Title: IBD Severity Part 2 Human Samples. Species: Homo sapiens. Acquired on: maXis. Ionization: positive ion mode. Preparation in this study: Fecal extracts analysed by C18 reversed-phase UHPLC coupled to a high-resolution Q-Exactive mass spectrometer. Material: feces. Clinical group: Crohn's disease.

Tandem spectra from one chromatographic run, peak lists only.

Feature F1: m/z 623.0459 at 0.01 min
Tall, over 33% at m/z 477.9891, 540.0053.
Medium, 8 to 33% at m/z 331.9550, 393.9699, 413.9786, 415.9738, 455.9890, 475.9948, 541.0109, 558.0167.
Short, up to 8% at m/z 289.9434, 351.9601, 457.9825.

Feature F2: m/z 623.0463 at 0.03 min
Tall, over 33% at m/z 477.9900, 540.0051.
Medium, 8 to 33% at m/z 393.9719, 413.9773, 415.9723, 455.9850, 475.9930, 541.0081, 558.0184.
Short, up to 8% at m/z 289.9438, 331.9543, 351.9628, 457.9849.

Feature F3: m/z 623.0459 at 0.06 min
Tall, over 33% at m/z 477.9895, 540.0065.
Medium, 8 to 33% at m/z 331.9543, 393.9694, 413.9775, 415.9715, 455.9875, 475.9936, 541.0078, 558.0164.
Short, up to 8% at m/z 289.9437, 351.9612, 353.9565, 457.9828, 559.0215.

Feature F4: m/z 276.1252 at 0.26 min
Tall, over 33% at m/z 114.0663.
Medium, 8 to 33% at m/z 84.0451, 84.0820, 87.0535, 90.0554, 97.0292, 98.0610, 115.0513, 116.0709, 124.0509, 126.0663, 130.0867, 132.0766, 132.1025, 138.0665, 146.1183, 170.0552, 171.0592, 172.0692, 184.0713, 186.0871, 258.1098.
Short, up to 8% at m/z 69.0352, 70.0644, 88.0399, 110.0607, 124.0854, 128.0711, 140.0807, 141.0667, 144.1022, 152.0446, 164.0825, 168.0759, 192.0762, 240.0953.

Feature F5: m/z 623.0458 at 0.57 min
Tall, over 33% at m/z 477.9901, 540.0063.
Medium, 8 to 33% at m/z 331.9533, 393.9702, 413.9769, 415.9748, 455.9855, 475.9946, 541.0109, 558.0156.
Short, up to 8% at m/z 289.9429, 351.9614, 353.9598, 395.9701, 457.9856.

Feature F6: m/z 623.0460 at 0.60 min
Tall, over 33% at m/z 477.9891, 540.0062.
Medium, 8 to 33% at m/z 393.9709, 413.9776, 415.9752, 455.9873, 475.9950, 541.0054, 558.0163.
Short, up to 8% at m/z 289.9432, 331.9537, 351.9570, 353.9571, 457.9836, 478.9850, 559.0200.

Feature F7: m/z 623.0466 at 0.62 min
Tall, over 33% at m/z 477.9893, 540.0063, 558.0146.
Medium, 8 to 33% at m/z 393.9705, 413.9785, 415.9711, 455.9870, 475.9935, 541.0112.
Short, up to 8% at m/z 331.9538, 351.9597, 457.9810, 478.9871.

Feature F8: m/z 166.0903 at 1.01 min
Tall, over 33% at m/z 103.0545.
Medium, 8 to 33% at m/z 77.0389, 84.9604, 91.0537, 120.0817.
Short, up to 8% at m/z 79.0531, 95.0505.

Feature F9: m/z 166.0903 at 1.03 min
Tall, over 33% at m/z 103.0543, 120.0812.
Medium, 8 to 33% at m/z 77.0392, 84.9598, 91.0552, 95.0482, 102.0469, 104.0574, 105.0456.
Short, up to 8% at m/z 65.0372, 79.0547, 81.0339, 93.0697, 94.0663, 96.0527, 118.0615, 121.0822.

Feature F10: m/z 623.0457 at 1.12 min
Tall, over 33% at m/z 477.9901, 540.0065.
Medium, 8 to 33% at m/z 331.9549, 393.9704, 413.9799, 415.9746, 455.9854, 475.9927, 541.0103, 558.0154.
Short, up to 8% at m/z 289.9459, 351.9592, 353.9582, 395.9633, 457.9810.

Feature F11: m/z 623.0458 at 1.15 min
Tall, over 33% at m/z 477.9892, 540.0070.
Medium, 8 to 33% at m/z 393.9703, 413.9758, 415.9731, 455.9873, 475.9952, 541.0070, 558.0168.
Short, up to 8% at m/z 289.9451, 331.9549, 351.9601, 395.9682, 457.9819, 478.9885.

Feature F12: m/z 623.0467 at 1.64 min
Tall, over 33% at m/z 477.9904, 540.0057, 558.0170.
Medium, 8 to 33% at m/z 331.9524, 351.9606, 393.9686, 413.9764, 415.9762, 455.9880, 475.9932, 541.0071.
Short, up to 8% at m/z 289.9438, 291.9380, 373.9648, 395.9674, 457.9873, 559.0165.

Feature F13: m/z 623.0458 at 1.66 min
Tall, over 33% at m/z 477.9884, 540.0060, 558.0169.
Medium, 8 to 33% at m/z 331.9526, 393.9693, 413.9790, 415.9726, 455.9846, 475.9915, 541.0084.
Short, up to 8% at m/z 351.9607, 457.9854, 478.9848, 559.0201.

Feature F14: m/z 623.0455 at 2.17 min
Tall, over 33% at m/z 477.9898, 540.0073, 558.0160.
Medium, 8 to 33% at m/z 331.9533, 393.9686, 413.9769, 415.9734, 455.9878, 475.9936, 541.0140.
Short, up to 8% at m/z 289.9432, 351.9618, 457.9839.

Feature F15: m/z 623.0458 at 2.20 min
Tall, over 33% at m/z 477.9896, 540.0068.
Medium, 8 to 33% at m/z 393.9717, 413.9771, 415.9730, 455.9863, 475.9923, 541.0070, 558.0162.
Short, up to 8% at m/z 331.9541, 351.9608, 353.9521, 457.9856, 559.0159.

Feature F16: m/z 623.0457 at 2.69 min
Tall, over 33% at m/z 540.0065, 558.0157.
Medium, 8 to 33% at m/z 393.9720, 413.9761, 415.9716, 455.9865, 475.9937, 477.9883, 541.0099.
Short, up to 8% at m/z 289.9466, 291.9388, 331.9556, 351.9608, 353.9536, 457.9816, 478.9877.

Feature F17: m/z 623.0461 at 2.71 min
Tall, over 33% at m/z 477.9893, 540.0054.
Medium, 8 to 33% at m/z 331.9537, 393.9721, 413.9789, 415.9754, 455.9890, 475.9964, 541.0065, 558.0184.
Short, up to 8% at m/z 289.9420, 351.9598, 395.9693, 457.9821.

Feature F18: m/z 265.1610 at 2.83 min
Tall, over 33% at m/z 103.0541, 120.0808.
Medium, 8 to 33% at m/z 121.0840.
Short, up to 8% at m/z 70.0651, 84.0813, 86.0965, 91.0564, 93.0696, 96.0455, 104.0573, 118.0639, 119.0721, 123.0441, 125.0723, 134.0620, 221.1391.

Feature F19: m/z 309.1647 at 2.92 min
Tall, over 33% at m/z 129.0262, 181.0493, 225.0752, 275.0920.
Medium, 8 to 33% at m/z 84.0820, 151.0394, 173.0515, 182.0541, 231.0643, 260.0729, 276.0957, 280.1230.
Short, up to 8% at m/z 70.0663, 86.0974, 93.0480, 96.0439, 110.0699, 116.0711, 125.0674, 130.0873, 156.0810, 159.0430, 168.0482, 169.0523, 181.0825, 203.0929, 219.0652, 224.0863, 226.0768, 232.0681, 236.0969, 237.9050, 242.0577, 261.0758, 304.0492, 307.2056.

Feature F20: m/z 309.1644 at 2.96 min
Tall, over 33% at m/z 181.0499, 225.0774, 275.0918.
Medium, 8 to 33% at m/z 84.0815, 86.0963, 129.0253, 151.0383, 169.0513, 173.0527, 226.0789, 231.0638, 276.0991, 280.1247.
Short, up to 8% at m/z 85.0636, 100.0213, 104.1098, 123.0455, 146.0317, 149.0153, 152.0725, 153.0483, 160.0364, 170.0458, 170.0779, 174.0706, 182.0499, 183.0486, 189.0545, 203.0947, 225.1230, 232.0725, 242.0508, 259.0558, 260.0664, 277.0958, 307.1711.

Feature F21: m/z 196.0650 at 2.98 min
Tall, over 33% at m/z 80.0499, 108.0441, 136.0398.
Medium, 8 to 33% at m/z 81.0531, 109.0478.
Short, up to 8% at m/z 65.0364, 92.0513, 150.0588, 174.9722.

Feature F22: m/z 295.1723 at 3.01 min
Tall, over 33% at m/z 91.0546, 119.0493, 136.0753.
Medium, 8 to 33% at m/z 120.0522.
Short, up to 8% at m/z 70.0638, 86.0947, 92.0583, 96.0418, 107.0488, 110.0699, 117.0568, 118.0645, 121.0945, 123.0413, 130.0659, 139.0369, 147.0446, 147.0638, 165.1065, 190.0349, 190.0849, 238.0891, 248.1322.

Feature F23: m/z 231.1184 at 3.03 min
Tall, over 33% at m/z 143.0733, 158.0966, 168.0808.
Medium, 8 to 33% at m/z 117.0587, 118.0656, 130.0653, 144.0796, 154.0648, 156.0802, 157.0890, 167.0729.
Short, up to 8% at m/z 74.0235, 84.9604, 91.0556, 93.0526, 103.0548, 115.0542, 116.0620, 128.0582, 129.0524, 129.0698, 131.0812, 132.0853, 141.0689, 142.0641, 146.0604, 155.0727, 159.1000, 169.0850, 170.0980, 172.0758, 188.0720, 217.1134.

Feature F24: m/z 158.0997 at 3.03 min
Tall, over 33% at m/z 115.0541, 142.0662, 143.0720.
Medium, 8 to 33% at m/z 89.0391, 117.0566, 118.0623, 128.0496, 129.0505.
Short, up to 8% at m/z 116.0629, 124.9748, 144.0803, 156.0805.

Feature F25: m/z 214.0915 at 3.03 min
Tall, over 33% at m/z 154.0659, 167.0731, 168.0800.
Medium, 8 to 33% at m/z 84.9625, 115.0545, 128.0529, 169.0831.
Short, up to 8% at m/z 112.9276, 118.0670, 130.0654, 142.0685, 143.0725, 155.0579.

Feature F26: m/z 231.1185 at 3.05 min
Tall, over 33% at m/z 143.0733, 158.0965, 168.0805.
Medium, 8 to 33% at m/z 117.0591, 118.0655, 130.0655, 144.0787, 154.0651, 156.0810, 157.0879, 159.0991, 167.0729.
Short, up to 8% at m/z 74.0231, 91.0548, 93.0587, 103.0549, 115.0537, 116.0606, 128.0497, 129.0695, 131.0698, 132.0804, 141.0707, 142.0647, 145.0840, 146.0603, 155.0665, 158.0276, 169.0853, 170.0607, 170.0959, 172.0739, 196.0757.

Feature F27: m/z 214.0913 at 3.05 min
Tall, over 33% at m/z 154.0659, 167.0721, 168.0801.
Medium, 8 to 33% at m/z 68.0501, 84.9604, 143.0688, 144.0809, 166.0675, 169.0863.
Short, up to 8% at m/z 115.0566, 128.0483, 130.0639, 170.0626.

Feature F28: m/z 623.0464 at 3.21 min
Tall, over 33% at m/z 477.9883, 540.0059, 558.0175.
Medium, 8 to 33% at m/z 331.9523, 393.9704, 413.9773, 415.9724, 455.9862, 475.9917, 541.0074.
Short, up to 8% at m/z 269.9390, 289.9477, 351.9622, 353.9587, 395.9655, 457.9861.

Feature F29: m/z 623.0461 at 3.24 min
Tall, over 33% at m/z 477.9898, 540.0063.
Medium, 8 to 33% at m/z 331.9529, 393.9708, 413.9760, 415.9738, 455.9894, 475.9945, 541.0089, 558.0169.
Short, up to 8% at m/z 269.9393, 289.9456, 351.9603, 478.9823.

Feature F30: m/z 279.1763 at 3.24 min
Tall, over 33% at m/z 103.0551, 120.0800.
Medium, 8 to 33% at m/z 92.0504, 121.0858, 124.0861.
Short, up to 8% at m/z 80.0507, 86.0974, 107.0604, 108.0455, 110.0600, 117.0736, 174.0912, 186.0333, 213.1145, 215.0721, 270.1568.

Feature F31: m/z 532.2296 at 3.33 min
Tall, over 33% at m/z 473.1438.
Medium, 8 to 33% at m/z 275.0934, 474.1463.
Short, up to 8% at m/z 143.0360, 144.0635, 167.0721, 209.0992, 219.0791, 220.0406, 231.0688, 237.0917, 244.1496, 251.0846, 263.0672, 265.0887, 275.0535, 276.0917, 293.0879, 297.1104, 298.1152, 310.0871, 314.0421, 319.0867, 325.1045, 342.1107, 351.0862, 360.1414, 373.1066, 383.1099, 449.1829, 455.0660, 456.1405, 458.1296, 475.1550, 476.1567, 490.2386.

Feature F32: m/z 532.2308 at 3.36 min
Tall, over 33% at m/z 473.1465.
Medium, 8 to 33% at m/z 133.0879, 265.0839, 275.0887, 474.1462.
Short, up to 8% at m/z 177.0556, 201.1096, 217.0792, 236.0821, 294.0813, 311.0930, 325.1087, 335.8398, 342.1217, 344.1987, 357.1450, 403.1982, 465.1976, 475.1542, 530.2983.

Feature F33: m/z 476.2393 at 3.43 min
Tall, over 33% at m/z 221.0809.
Medium, 8 to 33% at m/z 145.0284, 177.0562, 222.0845, 417.1544.
Short, up to 8% at m/z 115.0518, 136.0753, 159.0891, 160.0360, 166.0863, 182.0805, 195.1181, 295.0368, 312.1634, 319.1735, 383.0937, 412.0556.

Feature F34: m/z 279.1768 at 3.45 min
Tall, over 33% at m/z 103.0545, 120.0809.
Medium, 8 to 33% at m/z 121.0852, 222.0806.
Short, up to 8% at m/z 84.0457, 93.0704, 94.0725, 105.0741, 125.0752, 132.0814, 133.0622, 164.0668, 175.0828, 183.0503, 235.0860, 251.1429, 263.0793.

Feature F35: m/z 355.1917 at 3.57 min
Tall, over 33% at m/z 352.6757.
Medium, 8 to 33% at m/z 83.0866, 84.0817, 180.0991, 181.1740, 194.1206, 201.1312, 260.1171, 330.6660, 337.1765, 338.1662, 353.1747.

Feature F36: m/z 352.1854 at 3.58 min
Tall, over 33% at m/z 120.0799, 233.0711, 330.1630, 350.1497.
Medium, 8 to 33% at m/z 58.9594, 159.0818, 215.0718, 219.0523, 242.1077, 268.0762, 270.0682, 284.1372, 287.0711, 295.1726, 308.1438, 317.9061, 321.1549, 331.1578, 350.2402.

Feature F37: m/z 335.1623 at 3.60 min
Tall, over 33% at m/z 114.0577, 137.0570, 159.0453, 175.1241, 312.9160, 313.1407, 320.1941.
Medium, 8 to 33% at m/z 160.1154, 180.9524, 194.0854, 239.1830, 258.8882, 287.0666, 292.1712, 319.1263.

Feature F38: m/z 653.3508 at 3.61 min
Tall, over 33% at m/z 70.0672, 129.1025, 187.1095, 359.1020.

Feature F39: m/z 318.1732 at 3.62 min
Tall, over 33% at m/z 130.0620, 229.0313, 277.1278, 302.1373, 315.1516, 316.1533.

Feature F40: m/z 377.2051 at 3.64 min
Tall, over 33% at m/z 374.6923, 375.1910.
Medium, 8 to 33% at m/z 152.0609, 166.0600, 208.1216, 248.1449, 257.1858, 285.1698, 288.9982, 312.1576, 324.0480, 331.1629, 352.1845, 358.1602, 359.1678.
